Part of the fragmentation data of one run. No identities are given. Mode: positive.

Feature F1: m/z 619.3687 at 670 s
619.3666:100 617.4809:26 616.5609:70 573.3582:67 540.0179:24 531.4400:25 444.3156:26 393.9686:25 332.9373:32 310.2758:29 263.2401:24 262.2477:36 252.2751:34 239.1028:32 191.1553:24 176.0640:24 125.1018:33 81.0696:35

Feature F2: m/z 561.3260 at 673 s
561.3273:57 559.5772:14 559.5164:100 559.3788:44 557.4349:9 557.3458:9 515.3171:14 514.3403:11 503.3011:8 394.2447:10 310.3085:11 282.2787:25 225.8741:8 219.0669:9 211.0623:9 195.1048:9 184.8864:9 132.8464:11

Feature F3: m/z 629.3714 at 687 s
629.3724:100 611.4644:9 583.4218:10 498.2924:11 459.1699:10 389.2168:10 337.2748:9 325.1992:12 321.0543:10 317.2078:14 313.2768:11 301.2768:8 293.2061:9 198.9252:8 163.1257:9 158.9708:8 130.1566:9 81.0392:9

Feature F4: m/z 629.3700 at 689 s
629.3698:100 626.5218:11 612.4463:12 495.5305:13 467.2974:14 460.9765:12 440.1968:15 373.2301:11 349.2353:12 347.7955:12 314.9565:13 283.2603:14 242.2817:13 233.9753:11 160.0373:14 118.0923:16 87.0481:17 82.9469:11

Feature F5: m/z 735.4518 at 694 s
735.4446:100 696.4682:15 695.4614:13 617.5589:13 600.5220:12 598.5021:30 590.5389:12 577.5110:12 573.4292:16 396.9722:12 367.1380:16 353.2031:12 333.1871:13 307.1878:18 297.2461:14 243.2885:16 164.0056:24 87.0444:15

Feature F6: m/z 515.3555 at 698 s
515.3555:100 513.4996:16 513.4366:17 489.8154:17 471.3181:19 470.3426:17 469.3135:21 466.5143:22 441.0674:22 408.7830:16 349.1223:16 283.2548:19 275.0093:23 256.2614:31 255.2875:16 228.2353:16 175.9670:16 162.9991:20

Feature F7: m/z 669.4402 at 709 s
669.4377:100 648.4380:9 613.9841:10 606.4027:11 603.5034:11 557.2244:11 510.2780:12 417.2461:14 411.2745:11 390.1746:10 383.2401:10 381.8016:10 381.0329:11 351.9685:9 319.3116:10 311.2502:9 238.1419:10 101.0756:11

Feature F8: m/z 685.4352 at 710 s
685.4325:100 683.5829:16 643.4371:16 643.3843:24 640.4222:15 625.5192:16 586.4462:14 567.4769:16 495.2844:19 493.3840:17 474.3554:22 465.3845:18 317.2158:16 271.1128:20 249.1373:16 228.9319:15 185.0001:20 118.1208:16

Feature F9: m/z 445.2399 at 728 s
445.2406:100 443.3022:10 443.2633:11 401.2328:13 400.2062:13 399.2326:25 353.2214:16 341.2318:9 341.1954:25 317.1014:21 311.1825:17 299.1406:17 294.0807:12 229.1597:11 199.0677:12

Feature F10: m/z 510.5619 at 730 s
510.5658:28 508.5834:100 471.3689:12 426.8799:16 395.1063:13 382.3225:15 379.7926:15 373.9924:13 368.3476:15 284.2962:14 284.2620:14 283.2652:28 282.3161:15 282.2722:22 270.3150:13 254.2475:25 207.9811:14 182.1588:14

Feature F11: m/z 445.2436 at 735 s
445.2416:100 443.3357:16 443.3182:22 443.2893:19 400.2369:17 399.2384:37 353.2238:15 341.2451:17 274.2024:18 217.1743:20 210.0450:18 177.0922:19 170.8991:17 159.0266:16 150.9498:19 128.9557:19 90.9764:20 82.9927:19

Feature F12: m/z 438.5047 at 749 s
438.5024:100 423.3629:9 422.4799:9 422.2103:11 401.2301:12 375.3888:9 357.2350:15 349.2253:14 335.2192:13 268.2923:15 156.9871:15

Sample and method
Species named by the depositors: Homo sapiens
Instrument: maXis
Preparation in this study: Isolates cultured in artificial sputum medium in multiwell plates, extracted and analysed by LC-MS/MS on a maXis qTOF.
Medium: artificial sputum medium
Material: culture
Title: CF Strains ASM Media
Keywords: Cystic Fibrosis, isolates, pathogen
